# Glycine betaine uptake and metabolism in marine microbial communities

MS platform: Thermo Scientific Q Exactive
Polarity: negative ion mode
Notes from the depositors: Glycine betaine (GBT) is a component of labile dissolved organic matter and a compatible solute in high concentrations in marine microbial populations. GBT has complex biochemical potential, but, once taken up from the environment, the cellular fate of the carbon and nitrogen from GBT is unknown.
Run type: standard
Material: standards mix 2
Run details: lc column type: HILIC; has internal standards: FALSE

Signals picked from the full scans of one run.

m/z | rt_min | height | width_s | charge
346.0560 | 11.52 | 1.9e6 | 14 | -
61.0006 | 11.52 | 1.3e6 | 32 | -
203.0557 | 11.53 | 1.4e6 | 9 | 1
106.0399 | 11.59 | 3.5e6 | 7 | 1
317.0549 | 11.62 | 5.7e6 | 13 | 1
146.0450 | 11.67 | 4.1e6 | 13 | 1
106.0399 | 11.69 | 5.2e6 | 4 | -
83.0239 | 11.69 | 1.4e6 | 12 | -
107.0352 | 11.69 | 1.4e6 | 11 | -
109.0396 | 11.69 | 1.2e6 | 11 | -
138.0220 | 11.70 | 5.5e6 | 12 | 1
61.0165 | 11.72 | 1.0e6 | 7 | -
60.9831 | 11.73 | 1.4e6 | 14 | -
60.9667 | 11.73 | 1.0e6 | 8 | -
61.0009 | 11.75 | 1.0e6 | 4 | -
61.0004 | 11.80 | 1.4e6 | 38 | -
662.1027 | 11.80 | 1.3e6 | 13 | 1
106.0399 | 11.86 | 5.1e6 | 4 | -
107.0352 | 11.86 | 1.9e6 | 4 | -
132.0557 | 11.86 | 1.0e6 | 4 | -
225.0991 | 11.91 | 5.8e6 | 12 | 1
118.0215 | 11.91 | 1.1e6 | 4 | -
60.9824 | 11.97 | 1.1e6 | 6 | -
73.0283 | 12.00 | 9.1e6 | 6 | 1
167.9965 | 12.02 | 4.5e6 | 11 | 1
99.0076 | 12.02 | 2.1e6 | 10 | -
61.0170 | 12.03 | 1.0e6 | 6 | -
117.0182 | 12.05 | 1.2e8 | 10 | 1
60.9879 | 12.05 | 7.0e6 | 99 | -
60.9831 | 12.05 | 1.5e6 | 13 | -
61.0011 | 12.06 | 1.1e6 | 6 | -
558.0648 | 12.11 | 1.3e6 | 11 | 1
171.0057 | 12.22 | 1.4e6 | 13 | -
61.0023 | 12.22 | 1.0e6 | 8 | -
60.9831 | 12.24 | 1.3e6 | 14 | -
606.0749 | 12.30 | 2.9e6 | 12 | 1
302.5337 | 12.30 | 1.1e6 | 10 | -
106.0399 | 12.35 | 3.5e6 | 4 | 1
109.0396 | 12.35 | 1.2e6 | 4 | -
107.0352 | 12.35 | 1.1e6 | 4 | -
60.9830 | 12.36 | 1.3e6 | 7 | -
165.0186 | 12.38 | 2.7e6 | 10 | 1
117.0182 | 12.41 | 1.6e6 | 30 | -
60.9668 | 12.43 | 1.7e6 | 9 | -
106.0399 | 12.46 | 3.2e6 | 10 | -
60.9669 | 12.55 | 1.0e6 | 4 | -
60.9958 | 12.57 | 6.5e6 | 24 | -
61.0003 | 12.62 | 1.5e6 | 34 | -
133.0133 | 12.62 | 1.1e6 | 13 | -
60.9831 | 12.65 | 1.5e6 | 27 | -
60.9878 | 12.68 | 6.5e6 | 11 | -
60.0079 | 12.71 | 2.2e6 | 101 | -
341.1092 | 12.72 | 3.7e6 | 14 | 1
186.9468 | 12.76 | 2.3e7 | 11 | 1
150.9698 | 12.76 | 6.5e6 | 11 | 1
305.0881 | 12.76 | 3.4e6 | 11 | 1
60.9879 | 12.86 | 6.8e6 | 11 | -
60.9667 | 12.88 | 1.4e6 | 7 | -
132.0557 | 12.88 | 1.2e6 | 20 | -
259.0226 | 12.88 | 1.1e6 | 18 | 1
106.0399 | 12.97 | 6.3e6 | 16 | -
107.0352 | 12.97 | 2.0e6 | 17 | -
109.0396 | 12.97 | 1.9e6 | 9 | -
83.0239 | 12.97 | 1.8e6 | 13 | -
61.0005 | 12.97 | 1.4e6 | 38 | -
65.0133 | 12.97 | 1.3e6 | 4 | -
91.0290 | 12.97 | 1.2e6 | 10 | -
61.0013 | 13.02 | 1.1e6 | 6 | -
60.9668 | 13.03 | 1.7e6 | 7 | -
61.0165 | 13.03 | 1.5e6 | 4 | -
565.0481 | 13.08 | 2.8e6 | 10 | 1
60.9879 | 13.14 | 6.3e6 | 35 | -
90.9702 | 13.14 | 1.0e6 | 165 | -
60.9830 | 13.19 | 1.1e6 | 8 | -
74.9926 | 13.30 | 1.2e6 | 175 | -
60.9667 | 13.42 | 1.3e6 | 7 | -
60.9830 | 13.47 | 1.3e6 | 26 | -
106.0399 | 13.49 | 6.2e6 | 5 | -
83.0239 | 13.49 | 2.0e6 | 4 | -
109.0396 | 13.49 | 1.8e6 | 4 | -
138.9697 | 13.55 | 1.3e7 | 11 | 1
94.9796 | 13.55 | 8.5e6 | 12 | -
101.0233 | 13.56 | 3.9e6 | 25 | -
107.0352 | 13.56 | 2.5e6 | 9 | -
132.0557 | 13.56 | 1.6e6 | 9 | -
145.0511 | 13.56 | 1.0e6 | 4 | -
61.9952 | 13.58 | 1.0e7 | 570 | -
60.0079 | 13.61 | 2.3e6 | 104 | -
118.9410 | 13.61 | 1.5e6 | 24 | -
216.8967 | 13.64 | 1.1e6 | 18 | -
60.9958 | 13.66 | 7.3e6 | 59 | -
97.9583 | 13.69 | 6.7e6 | 6 | -
79.9561 | 13.69 | 3.4e6 | 14 | -
60.9667 | 13.69 | 3.0e6 | 6 | -
61.0175 | 13.69 | 1.1e6 | 8 | -
96.9589 | 13.71 | 7.8e8 | 14 | 1
194.9270 | 13.71 | 1.4e8 | 14 | 1
216.9091 | 13.71 | 4.0e6 | 16 | -
314.8647 | 13.71 | 3.1e6 | 13 | 1
195.9265 | 13.71 | 2.2e6 | 14 | -
61.0005 | 13.71 | 1.4e6 | 28 | -
61.0166 | 13.72 | 1.9e6 | 8 | -
176.9162 | 13.72 | 1.3e6 | 14 | -
97.9583 | 13.74 | 5.5e6 | 6 | -
330.8422 | 13.74 | 1.0e6 | 12 | -
166.9648 | 13.80 | 4.3e6 | 21 | -
117.0182 | 13.83 | 2.4e6 | 33 | -
60.9918 | 13.84 | 7.1e8 | 570 | 1
136.9391 | 13.86 | 1.4e6 | 25 | -
61.0169 | 13.88 | 1.9e6 | 7 | -
689.0884 | 13.88 | 1.5e6 | 12 | 1
60.9827 | 13.88 | 1.4e6 | 5 | -
88.9869 | 13.92 | 2.0e6 | 17 | -
344.0404 | 13.92 | 1.1e6 | 12 | -
60.9826 | 13.96 | 1.1e6 | 6 | -
61.0010 | 13.97 | 1.2e6 | 12 | -
61.0165 | 14.02 | 1.0e6 | 4 | -
191.0192 | 14.03 | 1.1e6 | 18 | -
61.0013 | 14.23 | 1.0e6 | 6 | -
60.9831 | 14.26 | 1.3e6 | 7 | -
101.0233 | 14.32 | 4.1e6 | 86 | -
106.0399 | 14.37 | 4.3e6 | 7 | -
83.0239 | 14.37 | 1.6e6 | 10 | -
94.9794 | 14.40 | 1.6e6 | 12 | -
60.9667 | 14.42 | 1.7e6 | 6 | -
61.0166 | 14.43 | 1.4e6 | 17 | -
60.9831 | 14.51 | 1.3e6 | 19 | -
60.9879 | 14.62 | 6.6e6 | 82 | -
61.0005 | 14.64 | 1.3e6 | 46 | -
60.9830 | 14.67 | 1.4e6 | 16 | -
60.0079 | 14.70 | 2.1e6 | 220 | 1
106.0399 | 14.80 | 5.2e6 | 10 | -
107.0352 | 14.80 | 2.0e6 | 7 | -
109.0396 | 14.84 | 1.2e6 | 11 | -
61.0011 | 14.88 | 1.4e6 | 5 | -
60.9830 | 14.91 | 1.5e6 | 7 | -
106.0399 | 15.02 | 4.8e6 | 13 | -
94.9794 | 15.02 | 1.6e6 | 14 | -
132.0557 | 15.02 | 1.5e6 | 8 | -
60.9831 | 15.06 | 1.4e6 | 22 | -
60.9668 | 15.13 | 1.3e6 | 12 | -
60.9829 | 15.17 | 1.4e6 | 11 | -
60.9879 | 15.22 | 6.1e6 | 46 | -
61.0005 | 15.30 | 1.4e6 | 35 | -
96.9589 | 15.33 | 3.0e7 | 4 | -
94.9794 | 15.33 | 1.6e6 | 169 | -
101.0233 | 15.35 | 3.8e6 | 10 | -
60.9958 | 15.36 | 6.7e6 | 72 | -
60.9831 | 15.41 | 1.4e6 | 10 | -
60.9957 | 15.60 | 5.6e6 | 11 | -
101.0233 | 15.63 | 3.6e6 | 52 | -
60.9831 | 15.63 | 1.3e6 | 15 | -
60.9668 | 15.66 | 1.2e6 | 7 | -
61.0005 | 15.73 | 1.2e6 | 21 | -
60.9830 | 15.78 | 1.3e6 | 11 | -
106.0399 | 15.79 | 9.1e6 | 4 | 1
107.0352 | 15.79 | 2.6e6 | 4 | -
83.0239 | 15.79 | 2.3e6 | 5 | -
109.0396 | 15.79 | 2.2e6 | 4 | -
132.0557 | 15.79 | 1.7e6 | 4 | -
91.0290 | 15.79 | 1.3e6 | 4 | -
145.0510 | 15.79 | 1.3e6 | 4 | -
65.0133 | 15.79 | 1.1e6 | 4 | -
61.0002 | 15.84 | 1.4e6 | 18 | -
60.9957 | 15.97 | 6.2e6 | 20 | 1
60.9831 | 15.98 | 1.5e6 | 11 | -
61.0004 | 16.03 | 1.3e6 | 14 | -
61.0005 | 16.11 | 1.3e6 | 21 | -
106.0399 | 16.20 | 5.9e6 | 5 | 1
107.0352 | 16.20 | 2.1e6 | 5 | -
83.0239 | 16.20 | 1.8e6 | 6 | -
109.0396 | 16.20 | 1.7e6 | 5 | -
132.0557 | 16.20 | 1.3e6 | 4 | -
91.0290 | 16.20 | 1.1e6 | 10 | -
61.0165 | 16.20 | 1.0e6 | 12 | -
60.9667 | 16.22 | 1.9e6 | 9 | -
61.0015 | 16.24 | 1.1e6 | 7 | -
61.0004 | 16.41 | 1.1e6 | 25 | -
60.9957 | 16.44 | 5.2e6 | 8 | -
60.9830 | 16.44 | 1.3e6 | 11 | -
101.0232 | 16.55 | 2.8e6 | 19 | -
60.9668 | 16.57 | 1.6e6 | 9 | -
61.0164 | 16.57 | 1.1e6 | 9 | -
60.9830 | 16.58 | 1.3e6 | 8 | -
106.0399 | 16.68 | 6.6e6 | 5 | 1
101.0232 | 16.68 | 2.9e6 | 14 | -
107.0352 | 16.68 | 2.6e6 | 4 | -
96.9589 | 16.68 | 2.3e6 | 4 | -
60.9829 | 16.68 | 1.1e6 | 9 | -
91.0290 | 16.68 | 1.0e6 | 5 | -
61.0003 | 16.69 | 1.2e6 | 33 | -
60.9668 | 16.82 | 1.4e6 | 4 | -
60.9830 | 16.86 | 1.1e6 | 11 | -
101.0233 | 16.88 | 2.7e6 | 9 | -
106.0399 | 17.10 | 4.3e6 | 4 | -
61.0166 | 17.10 | 1.2e6 | 6 | -
101.0232 | 17.11 | 2.7e6 | 14 | -
60.9830 | 17.13 | 1.2e6 | 6 | -
65.0133 | 17.21 | 1.1e6 | 7 | -
61.0004 | 17.24 | 1.3e6 | 17 | -
60.9957 | 17.27 | 6.3e6 | 81 | -
60.9879 | 17.28 | 6.2e6 | 83 | -
101.0233 | 17.28 | 3.2e6 | 17 | -
60.9830 | 17.30 | 1.2e6 | 13 | -
96.9589 | 17.32 | 4.4e6 | 4 | -
66.0085 | 17.32 | 1.2e6 | 7 | -
60.9830 | 17.32 | 1.1e6 | 6 | -
106.0399 | 17.33 | 8.8e6 | 6 | 1
107.0352 | 17.33 | 3.9e6 | 6 | 1
83.0239 | 17.33 | 3.0e6 | 5 | -
109.0396 | 17.33 | 2.9e6 | 4 | -
132.0557 | 17.33 | 1.9e6 | 7 | -
145.0511 | 17.33 | 1.5e6 | 6 | -
65.0133 | 17.33 | 1.3e6 | 5 | -
68.0130 | 17.33 | 1.2e6 | 7 | -
92.0242 | 17.33 | 1.1e6 | 6 | -
136.0507 | 17.33 | 1.1e6 | 5 | -
91.0290 | 17.35 | 1.4e6 | 6 | -
61.0003 | 17.43 | 1.3e6 | 38 | -
65.0133 | 17.52 | 1.1e6 | 4 | -
61.0009 | 17.52 | 1.1e6 | 14 | -
60.9830 | 17.54 | 1.3e6 | 12 | -
101.0233 | 17.55 | 2.4e6 | 8 | -
109.0396 | 17.57 | 1.5e6 | 6 | -
60.9667 | 17.61 | 1.6e6 | 8 | -
61.0166 | 17.61 | 1.2e6 | 7 | -
60.9830 | 17.71 | 1.2e6 | 9 | -
96.9589 | 17.74 | 1.2e6 | 5 | -
60.9667 | 17.82 | 1.1e6 | 7 | -
101.0233 | 17.83 | 2.5e6 | 12 | -
60.9835 | 17.87 | 1.1e6 | 15 | -
60.9830 | 17.88 | 1.1e6 | 9 | -
106.0399 | 17.93 | 6.0e6 | 8 | 1
101.0233 | 17.93 | 2.5e6 | 19 | -
132.0557 | 17.93 | 1.2e6 | 9 | -
65.0133 | 17.93 | 1.2e6 | 6 | -
60.9880 | 17.94 | 6.0e6 | 31 | -
109.0396 | 17.96 | 1.9e6 | 8 | 1
83.0239 | 17.96 | 1.8e6 | 6 | -
145.0511 | 17.98 | 1.0e6 | 8 | -
145.0511 | 18.07 | 1.5e6 | 4 | -
90.9702 | 18.09 | 1.3e6 | 315 | -
60.9668 | 18.10 | 1.7e6 | 8 | -
60.9830 | 18.15 | 1.2e6 | 18 | -
101.0233 | 18.24 | 2.2e6 | 6 | -
106.0399 | 18.40 | 6.6e6 | 5 | 1
107.0352 | 18.40 | 2.6e6 | 6 | -
145.0510 | 18.40 | 1.1e6 | 5 | -
91.0290 | 18.40 | 1.0e6 | 5 | -
101.0233 | 18.42 | 2.4e6 | 17 | -
60.9830 | 18.42 | 1.4e6 | 18 | -
60.9958 | 18.46 | 5.6e6 | 28 | -
101.0233 | 18.64 | 2.3e6 | 8 | -
61.0014 | 18.64 | 1.1e6 | 8 | -
106.0399 | 18.65 | 5.9e6 | 11 | -
83.0239 | 18.65 | 2.3e6 | 5 | -
109.0396 | 18.65 | 2.1e6 | 5 | -
61.0165 | 18.65 | 1.4e6 | 5 | -
60.9667 | 18.67 | 1.9e6 | 6 | -
60.9879 | 18.69 | 5.9e6 | 25 | -
61.0005 | 18.69 | 1.3e6 | 47 | -
94.9794 | 18.69 | 1.0e6 | 188 | -
60.9834 | 18.76 | 1.2e6 | 18 | -
60.9667 | 18.83 | 1.8e6 | 9 | -
61.0174 | 18.84 | 1.0e6 | 9 | -
101.0233 | 18.91 | 2.3e6 | 35 | -
60.9830 | 18.91 | 1.2e6 | 6 | -
83.0239 | 19.00 | 1.7e6 | 12 | -
106.0399 | 19.02 | 8.1e6 | 5 | -
107.0352 | 19.02 | 3.0e6 | 5 | -
109.0396 | 19.02 | 1.9e6 | 6 | -
132.0557 | 19.02 | 1.8e6 | 5 | -
91.0290 | 19.02 | 1.3e6 | 11 | -
145.0510 | 19.02 | 1.3e6 | 5 | -
61.0004 | 19.03 | 1.2e6 | 26 | -
60.9827 | 19.06 | 1.1e6 | 9 | -
106.0399 | 19.11 | 7.3e6 | 5 | 1
109.0396 | 19.11 | 2.2e6 | 6 | -
145.0510 | 19.11 | 1.3e6 | 4 | -
60.9957 | 19.17 | 5.3e6 | 14 | -
74.9926 | 19.19 | 1.8e6 | 327 | -
60.0079 | 19.21 | 1.7e6 | 169 | -
61.0006 | 19.25 | 1.3e6 | 56 | -
60.9831 | 19.32 | 1.2e6 | 19 | -
101.0233 | 19.35 | 2.0e6 | 8 | -
60.9826 | 19.43 | 1.0e6 | 14 | -
60.9836 | 19.54 | 1.2e6 | 10 | -
101.0233 | 19.57 | 2.1e6 | 6 | -
60.9668 | 19.58 | 1.8e6 | 5 | -
60.9879 | 19.60 | 5.8e6 | 20 | -
61.0165 | 19.62 | 1.2e6 | 7 | -
60.9879 | 19.79 | 5.4e6 | 16 | -
90.9702 | 19.79 | 1.4e6 | 50 | -
106.0399 | 19.81 | 8.6e6 | 5 | 1
107.0352 | 19.81 | 3.2e6 | 5 | 1
109.0396 | 19.81 | 2.7e6 | 9 | -
132.0557 | 19.81 | 1.9e6 | 5 | 1
91.0290 | 19.81 | 1.4e6 | 5 | -
145.0511 | 19.81 | 1.3e6 | 5 | -
148.0507 | 19.81 | 1.2e6 | 4 | -
122.0349 | 19.81 | 1.2e6 | 4 | -
136.0507 | 19.81 | 1.1e6 | 4 | -
60.9831 | 19.88 | 1.1e6 | 9 | -
60.9825 | 19.96 | 1.1e6 | 5 | -
60.9831 | 19.99 | 1.1e6 | 10 | -
145.0510 | 20.03 | 1.0e6 | 6 | -
61.0004 | 20.06 | 1.1e6 | 27 | -
90.9702 | 20.11 | 1.2e6 | 8 | -
60.9829 | 20.15 | 1.0e6 | 8 | -
107.0352 | 20.22 | 2.1e6 | 8 | -
60.9832 | 20.26 | 1.2e6 | 20 | -
61.0005 | 20.36 | 1.2e6 | 25 | -
83.0239 | 20.39 | 2.3e6 | 7 | -
60.9669 | 20.40 | 1.3e6 | 6 | -
90.9702 | 20.45 | 1.4e6 | 58 | -
60.9879 | 20.53 | 5.3e6 | 15 | -
60.9830 | 20.59 | 1.1e6 | 6 | -
60.9667 | 20.61 | 1.7e6 | 7 | -
60.9958 | 20.63 | 5.7e6 | 9 | -
60.9832 | 20.64 | 1.2e6 | 8 | -
61.0004 | 20.74 | 1.1e6 | 16 | -
60.9880 | 20.77 | 5.0e6 | 27 | -
74.9926 | 20.77 | 1.9e6 | 103 | -
60.9667 | 20.82 | 1.8e6 | 9 | -
61.0174 | 20.82 | 1.0e6 | 13 | -
61.0165 | 20.83 | 1.3e6 | 19 | -
60.9957 | 20.85 | 5.5e6 | 8 | -
61.0003 | 20.91 | 1.1e6 | 22 | -
106.0399 | 20.96 | 4.5e6 | 19 | -
60.9668 | 20.99 | 1.6e6 | 4 | -
60.0079 | 21.02 | 1.7e6 | 21 | -
60.9832 | 21.04 | 1.2e6 | 12 | -
60.9957 | 21.15 | 5.5e6 | 8 | -
60.9667 | 21.16 | 1.5e6 | 6 | -
61.0004 | 21.16 | 1.1e6 | 20 | -
61.0165 | 21.18 | 1.1e6 | 5 | -
106.0399 | 21.21 | 5.9e6 | 11 | -
109.0396 | 21.21 | 2.8e6 | 9 | -
107.0352 | 21.21 | 2.6e6 | 9 | 1
145.0511 | 21.21 | 1.2e6 | 9 | -
132.0557 | 21.23 | 1.1e6 | 14 | -
60.9831 | 21.27 | 1.1e6 | 13 | -
60.9879 | 21.34 | 5.4e6 | 12 | -
61.0007 | 21.34 | 1.3e6 | 16 | -
60.9667 | 21.38 | 1.4e6 | 6 | -
90.9702 | 21.45 | 1.3e6 | 26 | -
60.9836 | 21.46 | 1.1e6 | 11 | -
106.0399 | 21.50 | 3.8e6 | 8 | -
